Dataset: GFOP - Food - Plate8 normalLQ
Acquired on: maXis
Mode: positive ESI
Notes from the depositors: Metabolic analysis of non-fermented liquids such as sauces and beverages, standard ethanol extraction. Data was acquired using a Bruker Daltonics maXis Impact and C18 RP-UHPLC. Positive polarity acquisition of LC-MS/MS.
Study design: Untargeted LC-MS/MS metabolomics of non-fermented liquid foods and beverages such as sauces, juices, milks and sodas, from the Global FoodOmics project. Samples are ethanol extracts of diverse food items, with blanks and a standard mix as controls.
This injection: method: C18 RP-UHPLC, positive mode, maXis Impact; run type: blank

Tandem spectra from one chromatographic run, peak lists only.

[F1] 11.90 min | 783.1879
mass/charge | Relative intensity
:--- | :---
200.2380 | 2
365.2231 | 2
417.2487 | 2
423.2638 | 3
423.7695 | 2
452.2833 | 3
452.7848 | 2
481.3050 | 2
481.8065 | 2
510.3263 | 3
533.3348 | 2
539.3538 | 2
707.4437 | 2
765.4991 | 2
767.5115 | 4
767.8494 | 2
768.1833 | 3
783.1864 | 100

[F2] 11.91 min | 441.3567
mass/charge | Relative intensity
:--- | :---
200.2400 | 6
203.0517 | 6
438.4783 | 5
441.3552 | 100

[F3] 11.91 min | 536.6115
mass/charge | Relative intensity
:--- | :---
200.2333 | 3
203.0527 | 3
282.2800 | 14
283.2804 | 4
299.3087 | 4
477.2385 | 3
536.6134 | 100

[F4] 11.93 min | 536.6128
mass/charge | Relative intensity
:--- | :---
200.2373 | 3
282.2803 | 15
283.2812 | 2
284.3335 | 4
299.3018 | 2
536.6132 | 100

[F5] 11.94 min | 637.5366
mass/charge | Relative intensity
:--- | :---
200.2353 | 6
283.2606 | 3
637.5410 | 100

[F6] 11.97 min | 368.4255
mass/charge | Relative intensity
:--- | :---
132.9854 | 4
324.3265 | 25
325.3313 | 6
368.4235 | 100

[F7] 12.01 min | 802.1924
mass/charge | Relative intensity
:--- | :---
117.0861 | 5
226.9516 | 9
417.2492 | 8
423.2570 | 5
452.2884 | 5
481.3110 | 9
609.3500 | 12
782.8539 | 18
783.1944 | 21
783.5134 | 10
783.8419 | 8
787.2028 | 11
799.4808 | 6
800.4849 | 6
802.2006 | 100

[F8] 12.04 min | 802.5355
mass/charge | Relative intensity
:--- | :---
99.0804 | 3
226.9501 | 3
365.2192 | 3
417.2493 | 4
423.2628 | 3
481.3005 | 5
533.3225 | 3
539.8458 | 3
568.3659 | 3
609.3425 | 7
610.3362 | 3
782.8484 | 4
783.1837 | 7
783.5258 | 6
786.8548 | 3
787.2062 | 4
799.4715 | 5
802.5354 | 100

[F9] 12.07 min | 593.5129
mass/charge | Relative intensity
:--- | :---
90.9767 | 3
310.3061 | 2
593.5095 | 100

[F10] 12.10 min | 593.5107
mass/charge | Relative intensity
:--- | :---
158.9636 | 2
203.0541 | 2
216.9282 | 2
310.3119 | 4
593.5110 | 100

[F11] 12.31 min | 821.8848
mass/charge | Relative intensity
:--- | :---
394.2482 | 5
452.2830 | 5
481.3147 | 6
802.2001 | 3
818.5791 | 5
821.8821 | 100

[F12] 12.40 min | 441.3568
mass/charge | Relative intensity
:--- | :---
439.3386 | 5
441.3562 | 100

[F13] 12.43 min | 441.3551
mass/charge | Relative intensity
:--- | :---
200.2366 | 5
441.3546 | 100

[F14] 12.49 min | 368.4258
mass/charge | Relative intensity
:--- | :---
203.0496 | 5
324.3275 | 29
325.3265 | 6
368.4237 | 100

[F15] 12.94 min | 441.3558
mass/charge | Relative intensity
:--- | :---
203.0513 | 5
441.3546 | 100

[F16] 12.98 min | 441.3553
mass/charge | Relative intensity
:--- | :---
441.3559 | 100

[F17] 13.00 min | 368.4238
mass/charge | Relative intensity
:--- | :---
324.3287 | 19
368.4250 | 100

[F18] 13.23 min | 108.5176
mass/charge | Relative intensity
:--- | :---
57.9381 | 75
72.9388 | 20
74.9372 | 9
84.9455 | 7
88.0043 | 50
90.9480 | 31
92.9485 | 18
93.9584 | 7
97.0096 | 100
98.0051 | 11
98.9595 | 17
99.9481 | 60
100.9495 | 10
101.9490 | 56
102.9548 | 43
106.0156 | 47

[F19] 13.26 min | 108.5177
mass/charge | Relative intensity
:--- | :---
57.9384 | 32
72.9382 | 41
87.0053 | 36
90.9478 | 51
96.0094 | 21
97.0106 | 62
99.9483 | 100
100.9481 | 15
101.9481 | 22
102.9566 | 21
106.0158 | 41

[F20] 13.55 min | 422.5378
mass/charge | Relative intensity
:--- | :---
131.0000 | 98
149.0127 | 100
167.0233 | 39
317.4981 | 21
376.5152 | 25
